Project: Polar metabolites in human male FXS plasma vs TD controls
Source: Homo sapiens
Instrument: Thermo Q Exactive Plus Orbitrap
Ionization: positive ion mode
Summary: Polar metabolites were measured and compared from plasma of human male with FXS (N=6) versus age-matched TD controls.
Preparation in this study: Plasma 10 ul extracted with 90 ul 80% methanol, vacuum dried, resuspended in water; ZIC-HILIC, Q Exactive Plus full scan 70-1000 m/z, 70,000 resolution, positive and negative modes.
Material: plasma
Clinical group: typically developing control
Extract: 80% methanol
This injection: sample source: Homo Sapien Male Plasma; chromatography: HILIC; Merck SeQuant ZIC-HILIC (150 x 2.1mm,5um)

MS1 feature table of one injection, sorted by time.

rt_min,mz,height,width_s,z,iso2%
2.90,208.022,7.6e4,29,-,-
2.90,171.138,5.3e4,19,-,-
2.93,178.114,1.9e5,23,-,-
2.93,179.119,8.8e4,6,-,-
2.93,199.096,7.7e4,29,-,-
2.93,135.092,5.6e4,19,-,-
2.95,266.121,3.4e5,36,-,-
2.95,118.090,8.2e4,10,-,-
2.95,122.086,6.7e4,10,-,-
2.95,310.176,6.7e4,29,-,-
2.95,183.076,5.3e4,13,-,-
2.95,196.097,5.2e4,17,-,-
2.98,168.076,1.9e5,19,-,-
2.98,235.080,9.4e4,40,-,-
2.98,284.331,9.0e4,121,-,-
2.98,448.136,8.7e4,52,-,-
2.98,261.087,6.6e4,36,-,-
2.98,97.040,6.3e4,19,-,-
3.00,198.079,2.8e5,128,-,-
3.00,180.065,8.0e4,23,-,-
3.00,178.108,8.0e4,26,-,-
3.00,106.053,6.2e4,12,-,-
3.00,256.154,6.0e4,30,-,-
3.00,196.080,5.8e4,19,-,-
3.00,428.275,5.4e4,14,-,-
3.00,170.092,5.3e4,17,-,-
3.00,178.146,5.0e4,12,-,-
3.02,260.185,4.5e5,40,1,-
3.02,130.050,3.8e5,37,-,-
3.02,171.185,1.7e5,27,-,-
3.02,303.074,1.3e5,26,-,-
3.02,434.157,9.5e4,49,-,-
3.02,181.061,8.6e4,22,-,-
3.02,123.080,5.5e4,27,-,-
3.05,287.100,4.8e5,37,1,-
3.05,152.070,2.1e5,50,-,-
3.05,150.102,1.1e5,79,-,-
3.05,118.090,8.9e4,23,-,-
3.05,178.072,8.3e4,119,-,-
3.05,208.154,7.5e4,14,-,-
3.05,179.092,6.0e4,10,-,-
3.05,506.492,5.6e4,17,-,-
3.07,137.059,1.9e5,175,-,-
3.07,144.113,1.2e5,132,-,-
3.07,248.091,9.6e4,36,-,-
3.07,602.586,6.5e4,26,-,-
3.07,100.087,5.6e4,20,-,-
3.07,206.154,5.5e4,14,-,-
3.07,168.102,4.4e4,10,-,-
3.10,190.050,2.6e5,32,-,-
3.10,136.076,9.3e4,72,-,-
3.10,165.066,7.6e4,39,-,-
3.10,239.248,6.9e4,36,-,-
3.10,203.139,6.3e4,14,-,-
3.10,204.123,6.3e4,23,-,-
3.10,221.092,5.6e4,20,-,-
3.10,227.139,5.2e4,10,-,-
3.12,84.045,1.7e5,184,-,-
3.12,258.170,1.2e5,33,-,-
3.12,147.055,7.1e4,36,-,-
3.12,304.299,6.6e4,14,-,-
3.12,332.331,4.7e4,9,-,-
3.12,344.227,4.6e4,7,-,-
3.14,150.128,2.1e5,42,-,-
3.14,178.098,1.1e5,47,-,-
3.14,152.057,6.7e4,9,-,-
3.17,247.107,1.5e5,39,-,-
3.17,119.084,8.6e4,45,-,-
3.17,207.124,8.3e4,19,-,-
3.17,94.930,7.3e4,13,-,-
3.17,105.034,6.2e4,20,-,-
3.17,228.134,6.2e4,22,-,-
3.17,186.222,5.7e4,11,-,-
3.19,245.131,2.5e5,29,-,-
3.19,277.061,2.4e5,124,-,-
3.19,174.112,9.9e4,46,-,-
3.19,220.108,9.0e4,37,-,-
3.19,158.117,8.0e4,23,-,-
3.19,103.087,5.5e4,35,-,-
3.21,94.065,1.4e5,101,-,-
3.21,420.159,7.8e4,32,-,-
3.21,207.028,6.2e4,20,-,-
3.21,216.066,6.0e4,19,-,-
3.21,175.108,5.0e4,9,-,-
3.24,175.048,1.7e5,14,-,-
3.24,178.109,9.4e4,13,-,-
3.24,241.203,7.6e4,30,-,-
3.24,202.144,7.6e4,32,-,-
3.24,249.144,6.7e4,43,-,-
3.24,111.044,6.7e4,13,-,-
3.24,122.096,5.8e4,22,-,-
3.24,547.491,5.5e4,11,-,-
3.24,380.255,4.8e4,10,-,-
3.26,304.211,5.0e5,39,1,-
3.26,235.119,2.3e5,19,-,-
3.26,129.066,1.7e5,147,-,-
3.26,108.045,1.3e5,19,-,-
3.26,220.133,1.1e5,137,-,-
3.26,176.118,9.0e4,40,-,-
3.26,130.065,7.7e4,20,-,-
3.26,797.527,7.7e4,14,-,-
3.26,310.114,7.0e4,39,-,-
3.26,188.065,6.7e4,16,-,-
3.26,282.119,6.5e4,27,-,-
3.26,806.568,6.2e4,20,-,-
3.26,236.072,5.9e4,11,-,-
3.26,226.107,5.3e4,16,-,-
3.26,128.107,5.1e4,30,-,-
3.26,157.061,5.0e4,9,-,-
3.29,250.093,4.7e5,119,-,-
3.29,170.054,3.5e5,22,-,-
3.29,167.093,2.8e5,20,-,-
3.29,186.068,1.9e5,27,-,-
3.29,150.058,1.8e5,16,-,-
3.29,228.097,1.3e5,32,-,-
3.29,368.424,1.3e5,148,-,-
3.29,118.091,1.1e5,19,-,-
3.29,190.097,1.0e5,134,-,-
3.29,203.139,8.3e4,45,-,-
3.29,220.040,8.3e4,10,-,-
3.29,122.086,7.6e4,13,-,-
3.29,259.190,7.0e4,33,-,-
3.29,160.061,6.6e4,50,-,-
3.29,177.113,6.2e4,11,-,-
3.29,184.097,5.4e4,26,-,-
3.29,226.118,5.3e4,13,-,-
3.31,418.162,2.1e5,42,-,-
3.31,179.119,2.0e5,46,-,-
3.31,148.042,1.9e5,19,-,-
3.31,190.086,1.1e5,17,-,-
3.31,140.070,1.0e5,95,-,-
3.31,105.074,1.0e5,111,-,-
3.31,173.078,1.0e5,11,-,-
3.31,781.554,8.1e4,26,-,-
3.31,112.076,8.1e4,127,-,-
3.31,164.082,7.3e4,98,-,-
3.31,116.090,6.4e4,11,-,-
3.31,126.077,6.3e4,69,-,-
3.31,179.092,5.7e4,9,-,-
3.31,246.133,5.6e4,29,-,-
3.31,164.070,4.9e4,27,-,-
3.33,161.092,6.8e4,19,-,-
3.33,335.130,6.2e4,14,-,-
3.33,150.091,4.1e4,9,-,-
3.36,154.063,1.0e5,14,-,-
3.36,178.143,7.2e4,29,-,-
3.36,167.101,7.1e4,76,-,-
3.36,366.336,5.8e4,11,-,-
3.38,199.107,3.5e5,24,-,-
3.38,170.117,2.2e5,27,-,-
3.38,142.123,9.6e4,42,-,-
3.38,209.095,9.3e4,17,-,-
3.38,222.123,6.9e4,17,-,-
3.38,200.058,6.0e4,37,-,-
3.41,160.097,4.5e5,37,-,-
3.41,196.133,1.6e5,42,-,-
3.41,87.056,9.2e4,88,-,-
3.41,162.077,7.7e4,112,-,-
3.41,208.023,6.8e4,10,-,-
3.41,124.112,6.8e4,32,-,-
3.41,139.098,6.1e4,43,-,-
3.41,663.452,4.8e4,17,-,-
3.41,203.102,4.8e4,16,-,-
3.43,119.049,2.8e5,56,-,-
3.43,119.060,7.7e4,34,-,-
3.43,165.077,4.8e4,13,-,-
3.45,130.086,4.8e5,23,-,-
3.45,230.149,8.6e4,134,-,-
3.45,119.118,8.3e4,86,-,-
3.45,127.039,7.6e4,9,-,-
3.45,178.138,6.5e4,16,-,-
3.45,175.098,5.8e4,12,-,-
3.48,126.103,4.3e5,95,-,-
3.48,128.082,3.8e5,164,-,-
3.48,180.129,2.9e5,58,-,-
3.48,178.133,2.4e5,68,-,-
3.48,167.081,2.1e5,149,-,-
3.48,160.075,1.3e5,32,-,-
3.48,129.139,6.9e4,14,-,-
3.48,421.173,6.4e4,20,-,-
3.48,215.139,6.1e4,24,-,-
3.48,295.201,5.7e4,19,-,-
3.50,188.092,1.4e5,60,-,-
3.50,208.133,7.5e4,62,-,-
3.50,122.077,7.3e4,66,-,-
3.50,171.138,6.8e4,46,-,-
3.50,178.147,6.5e4,26,-,-
3.50,152.057,5.8e4,10,-,-
3.50,100.087,5.0e4,19,-,-
3.50,290.159,4.7e4,16,-,-
3.50,209.148,4.6e4,12,-,-
3.53,178.114,3.2e5,49,-,-
3.53,210.196,1.1e5,79,-,-
3.53,241.118,6.8e4,14,-,-
3.53,153.077,4.8e4,13,-,-
3.55,142.086,3.1e5,6,-,-
3.55,270.315,1.0e5,53,-,-
3.55,182.165,9.9e4,119,-,-
3.55,116.090,6.8e4,10,-,-
3.55,333.168,6.2e4,10,-,-
